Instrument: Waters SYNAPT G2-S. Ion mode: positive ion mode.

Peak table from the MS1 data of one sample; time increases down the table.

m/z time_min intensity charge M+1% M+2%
181.071 0.29 3.5e2 - - -
290.856 0.37 7.1e2 - - -
100.076 0.77 5.0e3 - - -
111.055 0.77 4.8e3 - - -
136.062 0.77 4.2e3 - - -
129.066 0.77 4.1e3 - - -
189.073 0.77 3.7e3 - - -
175.119 0.77 3.5e3 - - -
185.042 0.77 3.5e3 - - -
205.068 0.77 3.5e3 - - -
332.094 0.77 3.4e3 - - -
173.092 0.77 3.3e3 - - -
241.129 0.77 3.0e3 - - -
187.057 0.77 2.6e3 - - -
198.087 0.77 1.4e3 - - -
204.085 0.85 4.8e3 - - -
187.108 0.85 3.9e3 - - -
152.070 0.85 3.9e3 - - -
195.076 0.85 3.2e3 - - -
209.056 0.85 3.1e3 - - -
126.055 0.85 3.0e3 - - -
169.061 0.85 2.7e3 - - -
158.117 0.85 2.5e3 - - -
364.063 0.85 2.4e3 - - -
118.061 0.85 2.2e3 - - -
247.140 0.85 1.9e3 - - -
453.123 0.85 1.9e3 - - -
248.112 0.85 1.7e3 - - -
114.091 0.85 1.5e3 - - -
238.072 0.85 1.4e3 - - -
147.076 0.85 1.0e3 - - -
255.133 0.85 9.5e2 - - -
188.128 0.85 8.5e2 - - -
303.069 0.91 4.7e3 - - -
124.076 0.91 4.6e3 - - -
314.084 0.91 2.7e3 - - -
302.085 0.91 2.6e3 - - -
283.165 0.91 1.8e3 - - -
186.075 0.91 1.7e3 - - -
119.036 0.91 1.1e3 - - -
149.021 0.99 4.4e3 - - -
158.092 0.99 3.9e3 - - -
157.061 0.99 3.7e3 - - -
231.145 0.99 3.2e3 - - -
136.014 0.99 3.0e3 - - -
142.063 0.99 2.1e3 - - -
172.039 0.99 2.0e3 - - -
229.031 0.99 1.8e3 - - -
308.084 0.99 1.5e3 - - -
165.054 1.05 5.0e3 - - -
184.108 1.05 4.6e3 - - -
123.044 1.05 4.5e3 - - -
150.055 1.05 4.2e3 - - -
212.053 1.05 4.0e3 - - -
215.139 1.05 3.7e3 - - -
230.113 1.05 3.5e3 - - -
129.102 1.05 3.0e3 - - -
147.044 1.05 2.8e3 - - -
148.061 1.05 2.8e3 - - -
227.138 1.05 2.8e3 - - -
172.060 1.05 2.8e3 - - -
241.092 1.05 2.0e3 - - -
153.102 1.05 1.4e3 - - -
204.063 1.11 4.9e3 - - -
271.139 1.11 4.6e3 - - -
230.102 1.11 4.6e3 - - -
224.066 1.11 4.4e3 - - -
339.092 1.11 4.1e3 - - -
256.092 1.11 3.8e3 - - -
300.106 1.11 3.7e3 - - -
245.097 1.11 3.3e3 - - -
184.096 1.11 3.2e3 - - -
195.111 1.11 2.8e3 - - -
238.093 1.11 2.5e3 - - -
240.084 1.11 2.3e3 - - -
159.029 1.11 1.6e3 - - -
177.066 1.11 1.2e3 - - -
182.045 1.19 5.0e3 - - -
410.048 1.19 4.9e3 - - -
269.110 1.19 3.0e3 - - -
163.086 1.19 3.0e3 - - -
288.085 1.19 2.7e3 - - -
235.080 1.19 2.6e3 - - -
220.086 1.19 2.5e3 - - -
169.048 1.19 2.3e3 - - -
188.054 1.19 2.3e3 - - -
408.123 1.19 2.3e3 - - -
313.082 1.19 1.9e3 - - -
253.077 1.19 1.7e3 - - -
310.100 1.19 1.6e3 - - -
223.081 1.19 1.3e3 - - -
263.073 1.19 1.3e3 - - -
135.092 1.19 1.1e3 - - -
250.068 1.19 9.9e2 - - -
300.051 1.24 4.7e3 - - -
270.095 1.24 3.6e3 - - -
164.107 1.24 3.5e3 - - -
300.083 1.24 3.3e3 - - -
199.082 1.24 2.5e3 - - -
213.123 1.24 2.4e3 - - -
